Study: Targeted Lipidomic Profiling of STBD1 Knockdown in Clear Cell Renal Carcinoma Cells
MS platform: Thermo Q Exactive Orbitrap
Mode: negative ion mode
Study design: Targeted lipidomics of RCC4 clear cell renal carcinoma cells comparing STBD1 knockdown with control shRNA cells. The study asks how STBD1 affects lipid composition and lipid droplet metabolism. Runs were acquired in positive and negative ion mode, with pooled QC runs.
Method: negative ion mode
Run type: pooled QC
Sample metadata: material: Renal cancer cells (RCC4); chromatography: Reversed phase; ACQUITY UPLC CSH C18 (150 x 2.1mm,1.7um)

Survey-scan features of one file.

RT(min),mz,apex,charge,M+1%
5.63,442.895,7.5e4,-,-
5.63,724.873,5.5e4,-,-
5.63,221.842,4.9e4,-,-
5.63,375.878,3.6e4,-,-
5.63,429.860,3.4e4,-,-
5.63,390.874,3.2e4,-,-
5.63,708.827,3.1e4,-,-
5.63,644.851,3.0e4,-,-
5.63,424.911,2.9e4,-,-
5.63,229.181,2.9e4,-,-
5.63,487.322,2.7e4,-,-
5.63,321.280,2.7e4,-,-
5.63,376.904,2.7e4,-,-
5.63,566.903,2.6e4,-,-
5.63,361.164,2.5e4,-,-
5.63,231.871,2.5e4,-,-
5.63,792.861,2.5e4,-,-
5.63,456.862,2.4e4,-,-
5.63,512.879,2.4e4,-,-
5.63,602.850,2.2e4,-,-
5.63,560.886,2.1e4,-,-
5.63,260.874,2.0e4,-,-
5.63,590.825,1.9e4,-,-
5.63,662.826,1.8e4,-,-
5.63,247.983,1.6e4,-,-
5.63,207.139,1.6e4,-,-
5.63,201.940,1.5e4,-,-
5.63,767.486,1.5e4,-,-
5.63,384.863,1.5e4,-,-
5.63,562.823,1.5e4,-,-
5.66,510.882,7.3e4,-,-
5.66,238.932,5.6e4,-,-
5.66,572.852,5.3e4,-,-
5.66,368.890,4.7e4,-,-
5.66,436.877,4.7e4,-,-
5.66,200.858,3.1e4,-,-
5.66,580.866,2.9e4,-,-
5.66,283.170,2.3e4,-,-
5.66,506.862,2.2e4,-,-
5.66,243.196,2.2e4,-,-
5.66,370.887,2.1e4,-,-
5.66,608.393,1.9e4,-,-
5.66,275.880,1.8e4,-,-
5.66,782.831,1.7e4,-,-
5.68,867.518,1.9e5,1,54
5.68,935.506,2.8e4,1,56
5.68,469.913,1.8e4,-,-
5.71,409.206,8.7e4,1,23
5.71,1149.691,4.7e4,-,-
5.71,454.203,4.2e4,-,-
5.76,717.520,1.9e4,-,-
5.79,913.584,7.7e4,1,64
5.82,978.595,4.3e4,-,-
5.84,951.576,1.7e5,1,69
5.84,961.605,1.4e5,1,61
5.87,817.504,9.0e4,1,52
5.87,619.310,8.8e4,1,52
5.87,522.323,3.5e4,-,-
5.87,459.328,2.6e4,-,-
5.87,495.304,2.5e4,-,-
5.95,340.941,2.3e4,-,-
6.03,226.962,1.8e4,-,-
6.06,805.504,3.8e4,1,51
6.08,843.519,4.0e4,1,51
6.08,520.378,2.3e4,-,-
6.08,743.488,2.0e4,1,58
6.11,1137.691,2.1e4,-,-
6.14,500.853,1.6e4,-,-
6.18,248.987,2.7e4,-,-
6.18,355.159,2.0e4,-,-
6.21,459.327,1.0e5,1,31
6.21,495.304,5.0e4,-,-
6.21,243.953,4.8e4,-,-
6.21,836.566,1.9e4,1,44
6.24,820.571,6.1e4,1,61
6.26,769.503,6.7e4,1,47
6.29,395.244,2.9e4,-,-
6.32,1371.783,1.9e4,-,-
6.34,846.587,2.3e4,1,45
6.34,862.582,1.8e4,1,53
6.37,855.504,3.9e4,1,74
6.37,611.409,2.8e4,-,-
6.37,869.534,2.7e4,1,57
6.40,929.478,2.5e4,-,-
6.40,927.537,1.5e4,-,-
6.42,861.491,4.4e4,1,57
6.42,693.472,2.5e4,-,-
6.45,780.519,2.0e4,-,-
6.47,949.510,2.5e4,1,78
6.50,881.519,1.8e5,1,55
6.53,378.154,1.6e4,-,-
6.53,377.273,1.5e4,-,-
6.55,502.138,4.3e4,-,-
6.55,1235.992,3.4e4,-,-
6.55,255.822,3.2e4,-,-
6.55,758.535,3.1e4,1,49
6.55,919.442,3.0e4,-,-
6.55,918.436,2.6e4,-,-
6.55,367.907,2.4e4,-,-
6.55,512.166,2.3e4,-,-
6.55,216.780,2.2e4,-,-
6.55,474.286,1.8e4,-,-
6.55,787.475,1.7e4,-,-
6.58,719.487,1.8e5,1,43
6.58,1490.761,1.3e5,1,77
6.58,1558.747,5.6e4,1,66
6.58,877.478,4.1e4,1,72
6.58,1041.642,2.6e4,-,-
6.58,243.124,2.0e4,-,-
6.58,1081.438,1.8e4,-,-
6.58,1234.134,1.8e4,-,-
6.58,204.880,1.8e4,-,-
6.58,738.508,1.6e4,-,-
6.58,485.349,1.5e4,-,-
6.61,955.493,9.9e4,1,66
6.61,1023.480,7.3e4,1,39
6.61,1091.468,3.2e4,1,71
6.61,756.518,2.5e4,-,-
6.63,907.535,2.8e4,-,-
6.63,257.819,1.9e4,-,-
6.66,1159.456,2.2e4,1,71
6.68,1355.668,1.0e5,1,73
6.68,1209.666,6.3e4,1,48
6.68,678.472,4.3e4,-,-
6.68,1204.617,3.9e4,-,-
6.68,1277.652,3.6e4,1,74
6.68,1423.656,3.2e4,-,-
6.68,869.520,2.9e4,-,-
6.68,945.463,2.8e4,1,44
6.71,409.311,4.9e4,-,-
6.71,652.456,4.4e4,1,51
6.71,359.208,1.5e4,-,-
6.74,745.503,1.8e5,-,-
6.74,747.509,3.1e4,-,-
6.74,863.505,1.9e4,-,-
6.77,795.517,1.1e5,1,49
6.80,1066.653,6.1e4,-,-
6.80,373.224,1.8e4,-,-
6.80,511.853,1.7e4,-,-
6.80,226.962,1.7e4,-,-
6.80,636.828,1.6e4,-,-
6.80,764.524,1.5e4,-,-
6.82,881.519,1.9e5,1,48
6.82,746.506,8.4e4,-,-
6.82,600.855,1.6e4,-,-
6.82,949.469,1.5e4,-,-
6.85,787.523,1.4e5,1,41
6.85,855.509,9.1e4,1,31
6.85,659.513,4.1e4,-,-
6.85,734.476,3.5e4,1,55
6.85,923.498,3.5e4,1,56
6.85,991.484,2.5e4,-,-
6.85,709.506,2.1e4,-,-
6.85,777.494,1.9e4,-,-
6.85,590.420,1.9e4,-,-
6.85,917.481,1.6e4,-,-
6.85,957.507,1.5e4,-,-
6.85,1365.975,1.5e4,-,-
6.88,564.404,1.4e5,1,34
6.88,878.586,1.2e5,1,44
6.88,845.535,4.0e4,1,70
6.88,813.492,3.1e4,1,59
6.88,946.573,3.0e4,-,-
6.88,520.378,2.4e4,-,-
6.88,530.407,2.2e4,-,-
6.88,845.481,1.5e4,-,-
6.88,845.588,1.5e4,-,-
6.90,889.517,4.2e4,1,77
6.90,792.860,1.8e4,-,-
6.90,309.208,1.6e4,-,-
6.93,782.534,1.5e4,-,-
6.96,975.522,4.9e4,1,68
6.96,780.518,2.1e4,-,-
6.98,807.503,1.8e5,1,45
6.98,794.556,3.6e4,-,-
6.98,1459.847,2.5e4,-,-
6.98,640.840,2.0e4,-,-
6.98,243.124,1.7e4,-,-
6.98,786.843,1.6e4,-,-
7.01,790.486,1.6e5,1,38
7.01,926.460,5.5e4,1,48
7.01,712.470,2.8e4,1,41
7.01,875.494,2.8e4,-,-
7.01,780.456,2.5e4,-,-
7.01,315.834,2.0e4,-,-
7.01,275.880,1.9e4,-,-
7.01,907.493,1.6e4,-,-
7.01,215.092,1.5e4,-,-
7.04,881.525,1.2e5,1,45
7.04,858.473,8.7e4,1,49
7.04,949.512,5.9e4,1,49
7.04,685.530,4.7e4,1,67
7.04,806.498,4.1e4,-,-
7.04,735.522,3.9e4,-,-
7.04,939.484,2.7e4,-,-
7.04,1085.488,2.1e4,-,-
7.07,543.438,1.8e5,1,50
7.07,904.600,1.2e5,1,51
7.07,640.425,8.8e4,-,-
7.07,1221.709,8.8e4,-,-
7.07,560.369,7.8e4,-,-
7.07,848.546,6.0e4,1,54
7.07,594.436,3.8e4,-,-
7.07,803.509,3.7e4,-,-
7.07,1017.500,3.7e4,-,-
7.07,898.560,3.6e4,-,-
7.07,440.224,3.2e4,-,-
7.07,437.237,2.5e4,-,-
7.07,388.859,1.8e4,-,-
7.07,257.212,1.8e4,-,-
7.07,228.160,1.6e4,-,-
7.07,345.192,1.5e4,-,-
7.09,655.422,1.1e5,-,-
7.09,614.500,6.1e4,-,-
7.09,604.472,4.7e4,-,-
7.09,536.885,1.8e4,-,-
7.09,471.333,1.8e4,-,-
7.09,203.060,1.7e4,-,-
7.09,634.890,1.6e4,-,-
7.12,925.507,9.8e4,1,52
7.12,993.494,4.8e4,-,-
7.12,969.495,3.2e4,-,-
7.12,733.504,3.2e4,-,-
7.12,839.506,2.8e4,-,-
7.12,706.468,2.2e4,-,-
7.12,760.550,2.1e4,-,-
7.12,393.894,1.5e4,-,-
7.15,771.519,1.9e5,1,52
7.15,832.514,8.6e4,-,-
7.15,901.507,5.9e4,1,64
7.15,793.503,2.2e4,-,-
7.15,680.415,1.9e4,-,-
7.17,884.491,5.8e4,1,45
7.17,758.539,2.2e4,-,-
7.17,924.576,2.2e4,-,-
7.17,267.848,1.5e4,-,-
7.20,1155.484,8.3e4,1,51
7.20,918.548,5.5e4,-,-
7.20,1135.707,4.0e4,-,-
7.20,1149.465,2.9e4,-,-
7.20,296.890,2.7e4,-,-
7.20,248.984,2.7e4,-,-
7.20,1079.469,2.5e4,-,-
7.20,734.477,2.4e4,-,-
7.20,326.221,2.4e4,-,-
7.20,874.459,2.2e4,-,-
7.20,1020.464,1.7e4,-,-
7.20,1365.976,1.7e4,-,-
7.23,1087.496,1.6e5,1,52
7.23,816.502,1.2e5,1,41
7.23,797.534,9.1e4,-,-
7.23,941.493,8.5e4,1,54
7.23,1009.480,5.8e4,1,51
7.23,1131.128,5.7e4,-,-
7.23,732.483,5.4e4,-,-
7.23,1077.468,5.0e4,-,-
7.23,1223.473,4.8e4,-,-
7.23,952.475,3.9e4,1,46
7.23,1013.491,3.8e4,-,-
7.23,657.498,3.7e4,-,-
7.23,1081.479,3.6e4,-,-
7.23,693.471,3.6e4,1,63
7.23,1145.452,3.4e4,-,-
7.23,1051.445,3.0e4,-,-
7.23,968.510,2.8e4,-,-
7.23,1291.458,2.7e4,-,-
7.23,233.103,2.4e4,-,-
7.23,836.544,2.4e4,-,-
7.23,387.239,2.3e4,-,-
7.23,338.198,2.3e4,-,-
7.23,738.484,2.2e4,1,56
7.23,942.448,2.0e4,-,-
7.23,469.913,2.0e4,-,-
7.23,840.509,1.6e4,-,-
7.23,502.138,1.6e4,-,-
7.23,233.930,1.5e4,-,-
7.26,798.532,1.2e5,1,42
7.26,542.435,7.3e4,-,-
7.26,552.464,6.7e4,-,-
7.26,874.560,4.7e4,1,63
7.26,1036.494,2.4e4,-,-
7.26,229.181,2.2e4,-,-
7.26,866.519,2.0e4,-,-
7.26,634.445,1.6e4,-,-
7.26,847.548,1.5e4,-,-
7.28,784.520,1.2e5,-,-
7.28,733.524,9.8e4,-,-
7.28,759.520,8.1e4,1,59
7.28,977.536,7.3e4,1,41
7.28,830.510,5.7e4,-,-
7.28,670.527,3.5e4,-,-
7.28,312.205,2.6e4,-,-
7.28,364.878,1.6e4,-,-
7.31,789.538,4.2e4,1,59
7.31,1045.524,2.8e4,-,-
7.31,365.888,2.1e4,-,-
7.31,444.892,2.1e4,-,-
7.31,333.938,2.0e4,-,-
7.31,786.528,1.9e4,-,-
7.31,580.867,1.7e4,-,-
7.31,865.522,1.6e4,-,-
7.34,760.492,6.3e4,1,52
7.34,600.854,1.7e4,-,-
7.34,636.827,1.6e4,-,-
7.36,719.488,8.2e4,1,37
7.36,927.523,5.8e4,1,66
7.36,875.419,2.6e4,-,-
7.36,1063.497,2.1e4,-,-
7.36,468.897,1.9e4,-,-
7.36,782.498,1.6e4,-,-
7.39,895.539,3.4e4,-,-
7.39,995.510,2.7e4,1,78
7.39,726.532,2.1e4,-,-
7.39,568.840,1.6e4,-,-
7.39,708.827,1.5e4,-,-
7.42,660.462,4.0e4,1,47
7.42,240.928,1.5e4,-,-
7.44,843.521,4.2e4,1,28
7.44,714.844,1.7e4,-,-
7.44,576.864,1.5e4,-,-
7.47,758.498,7.4e4,-,-
7.47,810.536,7.4e4,-,-
7.47,769.504,6.0e4,1,42
7.47,747.566,5.6e4,1,52
7.47,937.516,3.3e4,-,-
7.47,983.620,2.6e4,-,-
7.47,978.492,2.2e4,-,-
7.47,369.338,2.1e4,-,-
7.47,813.491,1.9e4,-,-
7.47,812.543,1.9e4,-,-
7.47,400.909,1.8e4,-,-
7.50,745.504,9.3e4,1,63
7.50,892.601,7.0e4,-,-
7.50,869.530,4.2e4,1,48
7.50,856.525,4.1e4,-,-
7.50,710.477,3.0e4,-,-
7.50,279.857,2.4e4,-,-
7.50,760.547,2.3e4,-,-
7.50,511.854,2.0e4,-,-
7.50,1005.504,1.9e4,-,-
7.53,721.503,1.9e5,-,-
7.53,964.538,1.8e5,1,35
7.53,827.557,1.5e5,-,-
7.53,1032.524,1.1e5,-,-
7.53,951.523,1.1e5,1,61
7.53,1019.510,7.1e4,-,-
7.53,889.522,5.6e4,1,43
7.53,954.507,4.9e4,-,-
7.53,1100.511,4.8e4,-,-
7.53,1168.500,4.1e4,-,-
7.53,957.508,2.8e4,1,65
7.53,1090.481,2.6e4,-,-
7.53,239.060,2.4e4,-,-
7.53,390.902,2.3e4,-,-
7.53,789.490,2.2e4,-,-
7.53,500.853,1.6e4,-,-
7.56,795.519,1.2e5,1,42
7.56,900.577,3.7e4,1,55
7.56,1271.748,2.6e4,-,-
7.56,226.966,2.5e4,-,-
7.56,863.507,2.1e4,-,-
7.56,734.480,2.1e4,-,-
7.56,512.879,1.9e4,-,-
7.56,457.318,1.9e4,-,-
7.58,686.477,5.1e4,-,-
7.58,504.383,2.6e4,-,-
7.58,401.926,1.8e4,-,-
7.58,754.466,1.5e4,-,-
7.61,736.517,1.6e5,1,47
7.61,784.514,8.1e4,-,-
7.61,786.506,3.4e4,-,-
7.61,787.512,3.1e4,-,-
7.61,820.515,2.5e4,-,-
7.61,207.836,2.2e4,-,-
7.61,299.187,1.5e4,-,-
7.64,424.380,4.1e4,-,-
7.64,1189.757,3.9e4,-,-
7.64,935.565,2.5e4,-,-
7.64,471.333,1.7e4,-,-
7.66,892.533,1.6e5,1,59
7.66,815.506,1.3e5,1,66
7.66,547.508,9.6e4,-,-
7.66,960.520,9.1e4,1,57
7.66,598.506,7.8e4,-,-
7.66,537.479,7.4e4,-,-
7.66,883.495,6.6e4,-,-
7.66,588.477,5.6e4,-,-
7.66,1028.507,4.9e4,1,63
7.66,951.481,4.2e4,-,-
7.66,814.518,3.7e4,-,-
7.66,1096.496,3.2e4,1,41
7.66,915.527,2.9e4,1,73
7.66,1007.511,2.5e4,-,-
7.66,768.623,2.4e4,-,-
7.66,737.492,2.3e4,-,-
7.66,862.558,2.1e4,-,-
7.66,926.592,2.1e4,-,-
7.66,1018.479,2.1e4,-,-
7.66,872.493,2.1e4,-,-
7.66,687.480,2.0e4,-,-
